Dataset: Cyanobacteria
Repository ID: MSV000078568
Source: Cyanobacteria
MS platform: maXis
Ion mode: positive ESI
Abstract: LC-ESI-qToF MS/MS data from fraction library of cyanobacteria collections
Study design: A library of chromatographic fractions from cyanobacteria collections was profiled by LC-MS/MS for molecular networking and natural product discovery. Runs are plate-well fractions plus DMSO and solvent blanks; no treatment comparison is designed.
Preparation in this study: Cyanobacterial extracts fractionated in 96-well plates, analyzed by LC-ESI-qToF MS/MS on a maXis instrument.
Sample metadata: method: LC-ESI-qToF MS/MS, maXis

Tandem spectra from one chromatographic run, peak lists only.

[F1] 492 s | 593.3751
| M/Z | norm. int. |
| --- | --- |
| 591.4262 | 1.000 |
| 317.2097 | 0.515 |
| 279.1902 | 0.362 |
| 235.1395 | 0.357 |
| 590.4136 | 0.357 |
| 280.2363 | 0.332 |
| 278.2344 | 0.276 |
| 549.5363 | 0.250 |
| 575.4032 | 0.250 |
| 293.2052 | 0.240 |
| 454.8458 | 0.240 |
| 162.9434 | 0.235 |
| 199.0577 | 0.230 |
| 396.7186 | 0.230 |
| 559.3670 | 0.230 |
| 591.3670 | 0.230 |
| 119.0899 | 0.224 |
| 589.3870 | 0.224 |
| 449.2018 | 0.209 |
| 206.1187 | 0.204 |
| 213.1109 | 0.204 |
| 236.1373 | 0.204 |
| 402.2192 | 0.204 |
| 468.1967 | 0.204 |
| 223.1234 | 0.199 |
| 246.1897 | 0.199 |
| 280.2012 | 0.199 |
| 282.1711 | 0.199 |
| 305.1381 | 0.199 |
| 470.2443 | 0.199 |
| 421.3387 | 0.194 |
| 433.3176 | 0.194 |
| 377.9173 | 0.184 |
| 451.0849 | 0.184 |
| 295.2157 | 0.179 |
| 317.9084 | 0.179 |

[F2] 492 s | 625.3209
| M/Z | norm. int. |
| --- | --- |
| 538.2584 | 1.000 |
| 493.2570 | 0.947 |
| 623.2469 | 0.702 |
| 451.2092 | 0.431 |
| 465.2261 | 0.374 |
| 504.2493 | 0.374 |
| 421.2544 | 0.367 |
| 505.2172 | 0.321 |
| 523.2286 | 0.321 |
| 503.2423 | 0.309 |
| 422.2479 | 0.302 |
| 565.2462 | 0.298 |
| 492.2131 | 0.294 |
| 489.1860 | 0.282 |
| 545.2321 | 0.271 |
| 467.2426 | 0.260 |
| 537.2535 | 0.252 |
| 547.2332 | 0.244 |
| 452.2229 | 0.240 |
| 566.2521 | 0.237 |
| 466.2321 | 0.233 |
| 475.2138 | 0.233 |
| 550.2362 | 0.233 |
| 539.2582 | 0.229 |
| 548.2363 | 0.225 |
| 265.1055 | 0.218 |
| 279.1945 | 0.218 |
| 566.3591 | 0.214 |
| 99.0810 | 0.210 |
| 138.9766 | 0.210 |
| 321.2381 | 0.210 |
| 353.2347 | 0.210 |
| 371.1777 | 0.210 |
| 607.2563 | 0.210 |
| 282.1718 | 0.206 |
| 495.2564 | 0.206 |

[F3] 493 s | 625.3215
| M/Z | norm. int. |
| --- | --- |
| 623.2510 | 1.000 |
| 538.2606 | 0.217 |
| 465.2288 | 0.194 |
| 565.2426 | 0.156 |
| 607.2526 | 0.156 |
| 523.2343 | 0.146 |
| 521.2546 | 0.135 |
| 566.2445 | 0.134 |
| 539.2591 | 0.126 |
| 573.2103 | 0.118 |
| 493.2619 | 0.115 |
| 547.2295 | 0.112 |
| 494.2560 | 0.109 |
| 451.2121 | 0.107 |
| 567.2546 | 0.104 |
| 522.2565 | 0.099 |
| 526.2556 | 0.097 |
| 504.2459 | 0.096 |
| 491.2110 | 0.093 |
| 220.9383 | 0.092 |
| 492.2185 | 0.088 |
| 466.2400 | 0.085 |
| 503.2485 | 0.085 |
| 524.2292 | 0.085 |
| 623.3687 | 0.085 |
| 283.1483 | 0.084 |
| 452.2189 | 0.082 |
| 535.2366 | 0.081 |
| 548.2440 | 0.078 |
| 453.2223 | 0.072 |
| 505.2135 | 0.070 |
| 495.2736 | 0.069 |
| 538.3610 | 0.068 |
| 493.2111 | 0.067 |
| 529.2314 | 0.067 |
| 545.2165 | 0.067 |

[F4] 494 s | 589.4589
| M/Z | norm. int. |
| --- | --- |
| 587.3932 | 1.000 |
| 279.1927 | 0.980 |
| 335.2156 | 0.593 |
| 333.2146 | 0.492 |
| 333.2054 | 0.447 |
| 587.2205 | 0.387 |
| 586.2902 | 0.357 |
| 334.2036 | 0.312 |
| 340.3027 | 0.291 |
| 427.9537 | 0.256 |
| 99.0079 | 0.251 |
| 128.0724 | 0.251 |
| 189.1689 | 0.251 |
| 217.0804 | 0.251 |
| 207.1029 | 0.246 |
| 585.3509 | 0.246 |
| 230.9343 | 0.236 |
| 315.1908 | 0.231 |
| 575.4748 | 0.231 |
| 221.1158 | 0.226 |
| 493.9381 | 0.226 |
| 317.2065 | 0.221 |
| 207.1731 | 0.216 |
| 278.2248 | 0.216 |
| 289.2188 | 0.216 |
| 346.1350 | 0.216 |
| 251.1229 | 0.211 |
| 277.2147 | 0.201 |
| 501.0131 | 0.201 |
| 203.1044 | 0.196 |
| 288.1655 | 0.196 |
| 147.1158 | 0.191 |
| 257.2095 | 0.191 |
| 410.1930 | 0.191 |
| 517.2719 | 0.191 |
| 190.0458 | 0.186 |

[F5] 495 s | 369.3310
| M/Z | norm. int. |
| --- | --- |
| 321.1138 | 1.000 |
| 328.2294 | 0.575 |
| 301.2127 | 0.529 |
| 314.3459 | 0.506 |
| 312.1551 | 0.483 |
| 237.1295 | 0.460 |
| 367.3198 | 0.449 |
| 340.1890 | 0.437 |
| 327.2320 | 0.403 |

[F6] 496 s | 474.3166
| M/Z | norm. int. |
| --- | --- |
| 472.2589 | 1.000 |
| 384.7929 | 0.174 |
| 415.2067 | 0.171 |
| 432.2300 | 0.171 |
| 249.1531 | 0.165 |
| 432.4038 | 0.165 |
| 436.2884 | 0.165 |
| 187.0976 | 0.161 |
| 339.2871 | 0.158 |
| 399.2645 | 0.158 |
| 455.3481 | 0.158 |
| 470.1550 | 0.158 |
| 150.0950 | 0.155 |
| 393.1723 | 0.155 |
| 472.3247 | 0.155 |
| 147.0823 | 0.148 |
| 157.1063 | 0.148 |
| 251.0445 | 0.148 |
| 135.0544 | 0.145 |
| 289.9643 | 0.145 |
| 202.1219 | 0.142 |
| 316.0421 | 0.142 |
| 327.6840 | 0.142 |
| 415.3080 | 0.142 |
| 441.0037 | 0.142 |
| 248.7794 | 0.139 |
| 405.0070 | 0.139 |
| 445.7849 | 0.139 |
| 284.9472 | 0.136 |
| 337.8591 | 0.136 |
| 158.9651 | 0.132 |
| 213.0825 | 0.132 |
| 259.1139 | 0.132 |
| 388.7104 | 0.132 |
| 304.8992 | 0.129 |
| 353.2544 | 0.129 |

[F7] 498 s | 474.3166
| M/Z | norm. int. |
| --- | --- |
| 472.2613 | 1.000 |
| 233.1506 | 0.126 |
| 239.2458 | 0.126 |
| 369.2029 | 0.121 |
| 241.8941 | 0.119 |
| 338.1956 | 0.119 |
| 467.6985 | 0.119 |
| 422.2587 | 0.109 |
| 279.1797 | 0.107 |
| 400.7449 | 0.107 |
| 471.3324 | 0.104 |
| 270.9803 | 0.097 |
| 353.0860 | 0.097 |
| 438.5080 | 0.097 |
| 439.2585 | 0.097 |
| 172.9804 | 0.095 |
| 369.3520 | 0.095 |
| 410.1412 | 0.092 |
| 471.2515 | 0.092 |
| 436.2731 | 0.090 |
| 472.3753 | 0.090 |
| 164.0711 | 0.088 |
| 358.1672 | 0.088 |
| 469.1672 | 0.088 |
| 472.4315 | 0.088 |
| 313.1759 | 0.085 |
| 351.1293 | 0.085 |
| 404.2462 | 0.085 |
| 119.0533 | 0.083 |
| 410.1737 | 0.057 |

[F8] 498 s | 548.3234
| M/Z | norm. int. |
| --- | --- |
| 275.2028 | 1.000 |
| 163.1115 | 0.877 |
| 545.3840 | 0.769 |
| 419.3181 | 0.605 |
| 401.3003 | 0.598 |
| 295.2328 | 0.510 |
| 195.1364 | 0.503 |
| 277.2131 | 0.476 |
| 519.4156 | 0.408 |
| 278.2219 | 0.388 |
| 161.1326 | 0.367 |
| 291.1978 | 0.354 |
| 148.1242 | 0.347 |
| 546.3389 | 0.326 |
| 211.0683 | 0.320 |
| 163.1433 | 0.313 |
| 518.3985 | 0.306 |
| 207.1743 | 0.299 |
| 224.1358 | 0.299 |
| 133.0992 | 0.286 |
| 189.1626 | 0.286 |
| 260.2073 | 0.286 |
| 257.1890 | 0.279 |
| 531.4104 | 0.279 |
| 241.0869 | 0.272 |
| 435.1765 | 0.272 |
| 473.2321 | 0.272 |
| 86.1228 | 0.265 |
| 305.1701 | 0.265 |
| 312.2258 | 0.265 |
| 460.2634 | 0.265 |
| 157.1063 | 0.258 |
| 191.1049 | 0.258 |
| 332.2168 | 0.258 |
| 499.3663 | 0.258 |
| 109.0605 | 0.252 |

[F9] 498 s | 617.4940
| M/Z | norm. int. |
| --- | --- |
| 361.2401 | 1.000 |
| 279.1998 | 0.727 |
| 226.9511 | 0.492 |
| 116.9908 | 0.401 |
| 280.1970 | 0.394 |
| 517.2771 | 0.394 |
| 189.1692 | 0.379 |
| 141.0585 | 0.364 |
| 260.1206 | 0.364 |
| 515.7846 | 0.356 |
| 214.1528 | 0.341 |
| 368.1750 | 0.333 |
| 589.3353 | 0.333 |
| 103.0583 | 0.326 |
| 441.2000 | 0.326 |
| 359.2527 | 0.311 |
| 301.1796 | 0.303 |
| 339.2797 | 0.303 |
| 553.3509 | 0.303 |
| 604.3380 | 0.303 |
| 615.4160 | 0.303 |
| 165.0846 | 0.295 |
| 244.0934 | 0.295 |
| 278.8928 | 0.295 |
| 373.2441 | 0.295 |
| 377.7983 | 0.295 |
| 571.1443 | 0.295 |
| 573.3818 | 0.295 |
| 614.4380 | 0.295 |
| 274.1738 | 0.280 |
| 461.3123 | 0.280 |
| 295.1720 | 0.273 |
| 368.8932 | 0.273 |
| 602.3682 | 0.273 |
| 151.1133 | 0.265 |
| 614.4012 | 0.227 |

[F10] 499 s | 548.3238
| M/Z | norm. int. |
| --- | --- |
| 277.2190 | 1.000 |
| 291.1948 | 0.626 |
| 419.3203 | 0.626 |
| 275.2002 | 0.605 |
| 293.2104 | 0.564 |
| 296.2249 | 0.503 |
| 295.2336 | 0.497 |
| 149.0969 | 0.449 |
| 259.2144 | 0.449 |
| 180.9962 | 0.422 |
| 384.1994 | 0.415 |
| 208.1927 | 0.395 |
| 346.8872 | 0.395 |
| 304.8433 | 0.381 |
| 466.3780 | 0.381 |
| 97.1044 | 0.374 |
| 189.1697 | 0.361 |
| 227.0679 | 0.361 |
| 85.8644 | 0.354 |
| 149.0605 | 0.354 |
| 401.3076 | 0.354 |
| 163.1140 | 0.347 |
| 457.2520 | 0.347 |
| 297.0003 | 0.340 |
| 207.1776 | 0.333 |
| 495.7490 | 0.333 |
| 147.0773 | 0.327 |
| 327.1903 | 0.327 |
| 523.1409 | 0.327 |
| 267.1239 | 0.320 |
| 278.2150 | 0.320 |
| 283.2598 | 0.320 |
| 291.2599 | 0.320 |
| 404.2580 | 0.320 |
| 528.8276 | 0.320 |
| 281.9049 | 0.313 |

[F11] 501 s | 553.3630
| M/Z | norm. int. |
| --- | --- |
| 277.2134 | 1.000 |
| 551.2744 | 0.941 |
| 551.4324 | 0.696 |
| 295.2258 | 0.677 |
| 195.1364 | 0.477 |
| 550.2729 | 0.431 |
| 278.2194 | 0.317 |
| 550.3287 | 0.307 |
| 225.1822 | 0.297 |
| 419.3177 | 0.255 |
| 227.1635 | 0.248 |
| 335.1679 | 0.222 |
| 401.3061 | 0.212 |
| 453.6924 | 0.206 |
| 462.1367 | 0.203 |
| 178.1289 | 0.196 |
| 518.3221 | 0.196 |
| 187.9937 | 0.186 |
| 193.1207 | 0.186 |
| 177.1216 | 0.173 |
| 275.2155 | 0.170 |
| 520.2903 | 0.167 |
| 506.5603 | 0.163 |
| 119.0923 | 0.160 |
| 284.1443 | 0.160 |
| 243.1363 | 0.154 |
| 253.1586 | 0.154 |
| 501.3818 | 0.154 |
| 551.3282 | 0.154 |
| 144.0926 | 0.150 |
| 237.2120 | 0.150 |
| 241.1981 | 0.150 |
| 307.2136 | 0.150 |
| 479.1675 | 0.150 |
| 483.3910 | 0.150 |
| 171.1033 | 0.147 |

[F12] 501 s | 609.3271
| M/Z | norm. int. |
| --- | --- |
| 607.2521 | 1.000 |
| 515.2460 | 0.687 |
| 477.2242 | 0.648 |
| 559.2407 | 0.608 |
| 560.2350 | 0.608 |
| 607.3777 | 0.562 |
| 486.2025 | 0.523 |
| 551.2565 | 0.483 |
| 591.2593 | 0.443 |
| 485.2281 | 0.438 |
| 550.2532 | 0.438 |
| 516.2498 | 0.432 |
| 457.2302 | 0.403 |
| 475.2125 | 0.386 |
| 531.2352 | 0.369 |
| 532.2365 | 0.352 |
| 508.2528 | 0.335 |
| 109.0998 | 0.330 |
| 218.1048 | 0.324 |
| 237.9789 | 0.324 |
| 476.2119 | 0.318 |
| 535.2371 | 0.318 |
| 606.4325 | 0.313 |
| 125.0657 | 0.284 |
| 351.1846 | 0.284 |
| 472.2122 | 0.284 |
| 238.1355 | 0.278 |
| 333.1755 | 0.278 |
| 249.2248 | 0.273 |
| 459.2518 | 0.273 |
| 541.2067 | 0.273 |
| 98.0596 | 0.261 |
| 278.8789 | 0.261 |
| 458.2776 | 0.261 |
| 473.2026 | 0.261 |
| 489.2234 | 0.261 |

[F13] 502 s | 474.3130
| M/Z | norm. int. |
| --- | --- |
| 472.2592 | 1.000 |
| 436.2819 | 0.085 |
| 435.2639 | 0.084 |
| 419.2253 | 0.070 |
| 291.1811 | 0.068 |
| 471.3282 | 0.063 |
| 391.6572 | 0.055 |
| 393.7236 | 0.055 |
| 161.0842 | 0.053 |
| 343.6805 | 0.053 |
| 441.7632 | 0.052 |
| 471.3725 | 0.050 |
| 358.9047 | 0.049 |
| 441.3366 | 0.049 |
| 109.1038 | 0.048 |
| 266.1140 | 0.048 |
| 357.1387 | 0.048 |
| 430.8355 | 0.047 |
| 179.1106 | 0.046 |
| 270.9697 | 0.046 |
| 278.2111 | 0.045 |
| 472.1880 | 0.044 |
| 472.3273 | 0.044 |
| 331.2118 | 0.042 |
| 363.1547 | 0.042 |
| 124.0240 | 0.041 |
| 236.0913 | 0.041 |
| 259.8599 | 0.041 |
| 448.2953 | 0.041 |
| 265.2480 | 0.040 |
| 431.2032 | 0.040 |
| 432.2162 | 0.039 |
| 437.2790 | 0.039 |
| 239.0782 | 0.037 |
| 373.3045 | 0.037 |
| 405.0096 | 0.037 |

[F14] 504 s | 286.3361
| M/Z | norm. int. |
| --- | --- |
| 284.2952 | 1.000 |
| 268.2921 | 0.599 |
| 243.1330 | 0.426 |
| 245.1696 | 0.370 |
| 267.2190 | 0.370 |
| 167.0794 | 0.346 |
| 176.9387 | 0.346 |
| 200.9347 | 0.346 |
| 160.1586 | 0.315 |
| 212.0837 | 0.309 |
| 284.2212 | 0.302 |
| 193.0890 | 0.296 |
| 257.8748 | 0.290 |
| 153.0098 | 0.284 |
| 203.8905 | 0.284 |
| 123.0773 | 0.265 |
| 269.2298 | 0.265 |
| 124.9855 | 0.241 |
| 225.1373 | 0.241 |
| 147.9979 | 0.228 |
| 229.2406 | 0.228 |
| 269.3017 | 0.228 |
| 254.0575 | 0.222 |

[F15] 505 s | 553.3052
| M/Z | norm. int. |
| --- | --- |
| 277.2143 | 1.000 |
| 551.3428 | 0.631 |
| 551.2619 | 0.625 |
| 401.2985 | 0.506 |
| 295.2339 | 0.500 |
| 227.1698 | 0.466 |
| 501.3810 | 0.358 |
| 551.4280 | 0.352 |
| 107.0868 | 0.341 |
| 533.2390 | 0.341 |
| 279.2236 | 0.329 |
| 195.1383 | 0.318 |
| 263.2365 | 0.318 |
| 163.1527 | 0.312 |
| 211.1346 | 0.312 |
| 442.1950 | 0.290 |
| 244.0932 | 0.284 |
| 519.4089 | 0.284 |
| 242.2004 | 0.278 |
| 262.7879 | 0.278 |
| 378.1269 | 0.278 |
| 510.9866 | 0.278 |
| 549.2479 | 0.273 |
| 312.2712 | 0.267 |
| 106.1006 | 0.261 |
| 149.1309 | 0.261 |
| 189.1622 | 0.261 |
| 395.6854 | 0.261 |
| 550.2492 | 0.261 |
| 97.0985 | 0.250 |
| 207.1749 | 0.250 |
| 125.1036 | 0.244 |
| 135.1190 | 0.244 |
| 145.0977 | 0.244 |
| 359.3127 | 0.244 |
| 534.3539 | 0.244 |

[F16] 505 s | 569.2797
| M/Z | norm. int. |
| --- | --- |
| 226.9539 | 1.000 |
| 567.3714 | 0.957 |
| 362.9359 | 0.913 |
| 430.9127 | 0.898 |
| 158.9650 | 0.855 |
| 333.2219 | 0.739 |
| 425.7831 | 0.739 |
| 145.0977 | 0.681 |
| 225.1830 | 0.681 |
| 273.1136 | 0.681 |
| 294.2031 | 0.681 |
| 494.5710 | 0.681 |
| 147.1183 | 0.667 |
| 500.1229 | 0.667 |
| 258.2142 | 0.652 |
| 182.1304 | 0.637 |
| 535.4194 | 0.637 |
| 567.2847 | 0.637 |
| 247.0964 | 0.608 |
| 297.2369 | 0.608 |
| 313.1705 | 0.608 |
| 527.1904 | 0.608 |
| 221.0893 | 0.594 |
| 237.1602 | 0.594 |
| 226.0703 | 0.580 |
| 505.3970 | 0.580 |
| 178.0950 | 0.565 |
| 522.8177 | 0.551 |
| 131.0853 | 0.536 |
| 155.1170 | 0.536 |
| 203.1754 | 0.536 |
| 453.9006 | 0.522 |
| 502.3907 | 0.522 |
| 268.1670 | 0.507 |
| 277.1306 | 0.507 |
| 432.9207 | 0.507 |

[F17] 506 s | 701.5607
| M/Z | norm. int. |
| --- | --- |
| 701.5703 | 1.000 |
| 226.9483 | 0.846 |
| 699.8973 | 0.705 |
| 288.9211 | 0.679 |
| 378.2816 | 0.679 |
| 305.1768 | 0.654 |
| 351.2707 | 0.628 |
| 90.9837 | 0.564 |
| 119.0857 | 0.564 |
| 495.0446 | 0.564 |
| 544.0090 | 0.551 |
| 393.2862 | 0.538 |
| 699.3447 | 0.538 |
| 224.8751 | 0.526 |
| 263.1235 | 0.526 |
| 305.1242 | 0.526 |
| 374.1824 | 0.526 |
| 564.8219 | 0.513 |
| 569.3760 | 0.513 |
| 652.4274 | 0.513 |
| 682.4601 | 0.513 |
| 699.4551 | 0.513 |
| 388.1333 | 0.500 |
| 615.1924 | 0.487 |
| 346.1685 | 0.474 |
| 246.1152 | 0.462 |
| 362.9317 | 0.462 |
| 566.8972 | 0.462 |
| 252.9111 | 0.449 |
| 578.3429 | 0.449 |
| 430.9185 | 0.436 |
| 697.4545 | 0.410 |
| 698.4178 | 0.385 |

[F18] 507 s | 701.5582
| M/Z | norm. int. |
| --- | --- |
| 645.6644 | 1.000 |
| 226.9495 | 0.971 |
| 118.1386 | 0.841 |
| 678.3854 | 0.783 |
| 172.0941 | 0.739 |
| 111.1149 | 0.725 |
| 128.9523 | 0.710 |
| 167.1080 | 0.710 |
| 372.2449 | 0.710 |
| 515.3278 | 0.710 |
| 225.1288 | 0.696 |
| 288.9076 | 0.667 |
| 378.2740 | 0.652 |
| 639.1628 | 0.652 |
| 351.2372 | 0.638 |
| 432.9125 | 0.638 |
| 599.3482 | 0.638 |
| 649.4167 | 0.623 |
| 342.0304 | 0.609 |
| 383.2950 | 0.594 |
| 502.4086 | 0.594 |
| 558.0744 | 0.594 |
| 699.5010 | 0.594 |
| 210.0748 | 0.580 |
| 273.2222 | 0.580 |
| 339.0998 | 0.580 |
| 382.1971 | 0.580 |
| 446.3560 | 0.565 |
| 473.2945 | 0.565 |
| 305.1740 | 0.551 |
| 541.7696 | 0.551 |
| 303.1085 | 0.536 |
| 450.8744 | 0.536 |
| 286.8918 | 0.522 |
| 632.4691 | 0.522 |
| 685.4319 | 0.522 |

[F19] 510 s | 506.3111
| M/Z | norm. int. |
| --- | --- |
| 504.2600 | 1.000 |
| 503.3540 | 0.986 |
| 504.2481 | 0.929 |
| 437.2573 | 0.814 |
| 148.0710 | 0.800 |
| 226.9578 | 0.786 |
| 304.8991 | 0.786 |
| 252.0860 | 0.771 |
| 301.1855 | 0.743 |
| 390.3284 | 0.729 |
| 486.3654 | 0.729 |
| 503.3636 | 0.729 |
| 504.8036 | 0.729 |
| 463.8076 | 0.714 |
| 352.0547 | 0.686 |
| 343.1947 | 0.671 |
| 474.7052 | 0.671 |
| 224.7649 | 0.629 |
| 339.9215 | 0.629 |
| 467.1350 | 0.629 |
| 221.1191 | 0.600 |
| 238.0960 | 0.600 |
| 344.9887 | 0.586 |
| 395.3177 | 0.586 |
| 149.0971 | 0.571 |
| 174.1051 | 0.571 |
| 192.1009 | 0.571 |
| 289.9269 | 0.571 |
| 380.2275 | 0.571 |
| 451.7626 | 0.571 |
| 487.1206 | 0.571 |
| 148.0928 | 0.557 |
| 174.0315 | 0.557 |
| 302.9736 | 0.557 |
| 371.2783 | 0.557 |
| 464.8496 | 0.557 |

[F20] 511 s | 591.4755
| M/Z | norm. int. |
| --- | --- |
| 589.4086 | 1.000 |
| 335.2191 | 0.207 |
| 279.1928 | 0.142 |
| 336.2231 | 0.142 |
| 221.1147 | 0.111 |
| 333.1952 | 0.092 |
| 249.1434 | 0.089 |
| 226.9509 | 0.088 |
| 280.2068 | 0.081 |
| 374.0401 | 0.081 |
| 113.0617 | 0.077 |
| 539.3175 | 0.075 |
| 472.7903 | 0.074 |
| 131.0511 | 0.070 |
| 507.8068 | 0.068 |
| 543.7910 | 0.068 |
| 269.2859 | 0.064 |
| 350.2980 | 0.064 |
| 566.1376 | 0.064 |
| 171.1218 | 0.063 |
| 353.2278 | 0.063 |
| 405.1587 | 0.063 |
| 441.1579 | 0.063 |
| 187.1082 | 0.062 |
| 492.7185 | 0.062 |
| 528.8229 | 0.062 |
| 553.4160 | 0.062 |
| 255.0868 | 0.060 |
| 560.4651 | 0.060 |
| 572.2621 | 0.060 |
| 466.9220 | 0.059 |
| 574.5065 | 0.059 |
| 588.4705 | 0.057 |
| 242.2747 | 0.056 |
| 310.1022 | 0.056 |
| 434.9271 | 0.056 |

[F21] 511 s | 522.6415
| M/Z | norm. int. |
| --- | --- |
| 520.2488 | 1.000 |
| 171.1088 | 0.630 |
| 340.2368 | 0.610 |
| 255.1472 | 0.590 |
| 455.3179 | 0.580 |
| 277.2148 | 0.550 |
| 489.2692 | 0.530 |
| 503.2430 | 0.510 |
| 216.1024 | 0.500 |
| 520.3474 | 0.500 |
| 387.3184 | 0.480 |
| 140.0746 | 0.470 |
| 188.1031 | 0.470 |
| 219.0995 | 0.470 |
| 362.9204 | 0.470 |
| 205.0006 | 0.450 |
| 286.9323 | 0.450 |
| 128.9523 | 0.440 |
| 266.1861 | 0.440 |
| 121.0986 | 0.430 |
| 164.1092 | 0.420 |
| 520.5679 | 0.420 |
| 391.3470 | 0.410 |
| 519.8416 | 0.410 |
| 154.0507 | 0.380 |
| 422.2059 | 0.380 |
| 284.1279 | 0.370 |
| 369.2753 | 0.370 |
| 147.0387 | 0.360 |
| 459.3907 | 0.360 |
| 507.4078 | 0.350 |

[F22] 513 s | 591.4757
| M/Z | norm. int. |
| --- | --- |
| 589.4063 | 1.000 |
| 335.2191 | 0.600 |
| 279.1902 | 0.321 |
| 336.2300 | 0.188 |
| 226.9561 | 0.116 |
| 392.2884 | 0.095 |
| 295.2298 | 0.093 |
| 303.0218 | 0.072 |
| 419.6908 | 0.072 |
| 573.5671 | 0.072 |
| 279.2316 | 0.071 |
| 221.9216 | 0.069 |
| 456.1589 | 0.067 |
| 145.0043 | 0.065 |
| 221.1174 | 0.065 |
| 277.2181 | 0.065 |
| 331.1908 | 0.065 |
| 583.9894 | 0.065 |
| 191.0348 | 0.064 |
| 135.1167 | 0.063 |
| 363.6827 | 0.063 |
| 317.2599 | 0.061 |
| 456.4608 | 0.060 |
| 319.1342 | 0.059 |
| 510.1772 | 0.059 |
| 169.0041 | 0.057 |
| 355.2166 | 0.057 |
| 183.1012 | 0.056 |
| 315.2286 | 0.056 |
| 389.1298 | 0.055 |
| 477.3619 | 0.055 |
| 268.1278 | 0.054 |
| 368.8279 | 0.054 |
| 234.1268 | 0.052 |
| 247.1715 | 0.052 |
| 338.2318 | 0.052 |

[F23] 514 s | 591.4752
| M/Z | norm. int. |
| --- | --- |
| 589.4074 | 1.000 |
| 279.1931 | 0.182 |
| 335.2181 | 0.180 |
| 277.1435 | 0.149 |
| 226.9525 | 0.132 |
| 573.4307 | 0.099 |
| 280.1937 | 0.095 |
| 447.3911 | 0.084 |
| 450.4776 | 0.084 |
| 167.1030 | 0.083 |
| 299.2029 | 0.083 |
| 561.1111 | 0.081 |
| 295.1856 | 0.078 |
| 390.3244 | 0.078 |
| 574.6118 | 0.075 |
| 474.8135 | 0.074 |
| 90.9800 | 0.072 |
| 334.2080 | 0.072 |
| 264.0542 | 0.071 |
| 546.3885 | 0.071 |
| 546.9376 | 0.071 |
| 559.0013 | 0.071 |
| 219.1792 | 0.070 |
| 459.9243 | 0.070 |
| 516.1371 | 0.070 |
| 554.9107 | 0.070 |
| 577.4966 | 0.070 |
| 155.0354 | 0.067 |
| 219.1409 | 0.067 |
| 271.1409 | 0.067 |
| 436.2606 | 0.067 |
| 572.3529 | 0.067 |
| 202.1189 | 0.065 |
| 273.0316 | 0.065 |
| 336.2198 | 0.065 |
| 374.4022 | 0.065 |

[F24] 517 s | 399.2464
| M/Z | norm. int. |
| --- | --- |
| 157.1113 | 1.000 |
| 356.1515 | 1.000 |
| 397.4216 | 0.945 |
| 185.1375 | 0.908 |
| 341.0820 | 0.889 |
| 299.1583 | 0.852 |
| 337.1737 | 0.833 |
| 262.2562 | 0.815 |
| 374.2637 | 0.815 |
| 388.2632 | 0.815 |
| 355.2658 | 0.778 |
| 281.1473 | 0.759 |
| 345.1330 | 0.759 |
| 376.6544 | 0.759 |
| 391.2294 | 0.759 |
| 286.1381 | 0.741 |
| 357.1359 | 0.741 |
| 397.2431 | 0.741 |
| 383.2876 | 0.704 |
| 260.9333 | 0.667 |
| 381.2512 | 0.519 |
| 283.2651 | 0.444 |

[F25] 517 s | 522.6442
| M/Z | norm. int. |
| --- | --- |
| 520.2397 | 1.000 |
| 520.5820 | 0.415 |
| 184.8884 | 0.383 |
| 425.3074 | 0.333 |
| 133.0912 | 0.279 |
| 151.0425 | 0.279 |
| 421.3359 | 0.279 |
| 501.3437 | 0.279 |
| 217.1160 | 0.262 |
| 275.1997 | 0.262 |
| 285.1186 | 0.262 |
| 484.3926 | 0.262 |
| 270.3091 | 0.251 |
| 320.8682 | 0.246 |
| 405.3755 | 0.246 |
| 468.0689 | 0.246 |
| 402.8552 | 0.235 |
| 479.2949 | 0.235 |
| 510.4341 | 0.235 |
| 265.2100 | 0.229 |
| 481.3360 | 0.229 |
| 483.3875 | 0.229 |
| 386.8647 | 0.224 |
| 520.3994 | 0.224 |
| 430.9154 | 0.213 |
| 438.1916 | 0.213 |
| 438.2915 | 0.208 |
| 495.2800 | 0.208 |
| 507.9599 | 0.208 |
| 515.1478 | 0.208 |
| 241.1458 | 0.202 |
| 243.2145 | 0.197 |
| 488.2140 | 0.197 |
| 418.2779 | 0.191 |
| 513.9425 | 0.191 |
| 494.2640 | 0.169 |

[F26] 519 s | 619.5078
| M/Z | norm. int. |
| --- | --- |
| 279.1878 | 1.000 |
| 545.2203 | 0.742 |
| 617.4254 | 0.578 |
| 490.1975 | 0.555 |
| 573.2040 | 0.524 |
| 491.2130 | 0.516 |
| 595.2635 | 0.438 |
| 291.8956 | 0.430 |
| 261.1134 | 0.406 |
| 474.2112 | 0.406 |
| 605.2402 | 0.398 |
| 364.2625 | 0.391 |
| 584.3824 | 0.383 |
| 489.2136 | 0.367 |
| 301.1441 | 0.360 |
| 319.1524 | 0.360 |
| 369.1763 | 0.344 |
| 544.9199 | 0.344 |
| 361.2282 | 0.336 |
| 405.2593 | 0.336 |
| 563.2252 | 0.336 |
| 354.8758 | 0.328 |
| 398.1718 | 0.328 |
| 451.9488 | 0.320 |
| 503.2057 | 0.320 |
| 601.7824 | 0.320 |
| 405.2112 | 0.312 |
| 452.1689 | 0.312 |
| 501.2267 | 0.312 |
| 518.1919 | 0.312 |
| 519.2145 | 0.312 |
| 617.3497 | 0.312 |
| 208.0724 | 0.305 |
| 418.8882 | 0.305 |
| 474.5709 | 0.305 |
| 547.3242 | 0.305 |

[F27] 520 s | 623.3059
| M/Z | norm. int. |
| --- | --- |
| 545.2189 | 1.000 |
| 621.4362 | 0.969 |
| 491.2057 | 0.768 |
| 620.4612 | 0.572 |
| 490.1912 | 0.511 |
| 573.2100 | 0.438 |
| 605.2413 | 0.418 |
| 333.1570 | 0.392 |
| 549.2010 | 0.387 |
| 529.2289 | 0.371 |
| 619.4519 | 0.320 |
| 272.9397 | 0.315 |
| 619.4083 | 0.299 |
| 341.1702 | 0.289 |
| 208.1413 | 0.278 |
| 302.8421 | 0.278 |
| 530.2015 | 0.278 |
| 301.7868 | 0.273 |
| 598.8181 | 0.268 |
| 475.2952 | 0.263 |
| 494.2885 | 0.263 |
| 326.2411 | 0.258 |
| 540.3400 | 0.258 |
| 263.1335 | 0.253 |
| 438.3124 | 0.253 |
| 131.0900 | 0.247 |
| 195.1108 | 0.242 |
| 308.1498 | 0.242 |
| 324.9054 | 0.242 |
| 407.1886 | 0.242 |
| 490.2601 | 0.242 |
| 501.2433 | 0.242 |
| 576.6461 | 0.242 |
| 423.1896 | 0.237 |
| 492.2466 | 0.237 |
| 539.2488 | 0.237 |

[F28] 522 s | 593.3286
| M/Z | norm. int. |
| --- | --- |
| 591.4214 | 1.000 |
| 533.2563 | 0.724 |
| 534.2582 | 0.288 |
| 447.2151 | 0.189 |
| 505.2209 | 0.167 |
| 279.1938 | 0.134 |
| 492.2512 | 0.130 |
| 461.2312 | 0.119 |
| 431.1848 | 0.111 |
| 460.2221 | 0.109 |
| 335.2157 | 0.108 |
| 549.2390 | 0.103 |
| 564.2381 | 0.095 |
| 506.2257 | 0.090 |
| 519.2396 | 0.090 |
| 489.2607 | 0.089 |
| 462.2377 | 0.086 |
| 547.2783 | 0.084 |
| 551.2742 | 0.083 |
| 434.2439 | 0.077 |
| 492.2065 | 0.077 |
| 519.5742 | 0.077 |
| 473.2385 | 0.076 |
| 565.2751 | 0.071 |
| 348.1932 | 0.070 |
| 301.1784 | 0.067 |
| 211.1290 | 0.065 |
| 319.1877 | 0.065 |
| 493.2520 | 0.065 |
| 133.0842 | 0.064 |
| 337.1670 | 0.062 |
| 491.2136 | 0.062 |
| 477.2271 | 0.061 |
| 420.2237 | 0.060 |
| 570.8398 | 0.060 |
| 320.2801 | 0.058 |

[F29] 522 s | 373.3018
| M/Z | norm. int. |
| --- | --- |
| 371.1625 | 1.000 |
| 305.1527 | 0.615 |
| 171.1114 | 0.590 |
| 371.2935 | 0.564 |
| 257.2336 | 0.538 |
| 152.0075 | 0.500 |
| 315.1758 | 0.500 |
| 237.1174 | 0.487 |
| 283.1527 | 0.487 |
| 318.2107 | 0.474 |
| 295.1855 | 0.461 |

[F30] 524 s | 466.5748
| M/Z | norm. int. |
| --- | --- |
| 298.7932 | 1.000 |
| 323.2151 | 0.982 |
| 321.2104 | 0.964 |
| 426.2555 | 0.946 |
| 396.1923 | 0.928 |
| 165.0820 | 0.873 |
| 446.2401 | 0.873 |
| 115.9627 | 0.855 |
| 239.1349 | 0.855 |
| 368.1977 | 0.837 |
| 267.1577 | 0.818 |
| 413.7153 | 0.818 |
| 438.9537 | 0.818 |
| 133.0934 | 0.800 |
| 197.0835 | 0.800 |
| 208.9888 | 0.800 |
| 216.9457 | 0.800 |
| 242.2858 | 0.800 |
| 443.2126 | 0.800 |
| 291.2327 | 0.782 |
| 464.8750 | 0.782 |
| 178.1243 | 0.764 |
| 432.3578 | 0.764 |
| 187.0892 | 0.745 |
| 295.2265 | 0.745 |
| 316.0878 | 0.745 |
| 367.2322 | 0.745 |
| 404.1900 | 0.745 |
| 436.8508 | 0.727 |
| 444.2773 | 0.727 |
| 245.0643 | 0.709 |
| 279.0820 | 0.709 |
| 388.2236 | 0.709 |
| 208.2358 | 0.691 |
| 300.9815 | 0.691 |
| 319.1840 | 0.691 |
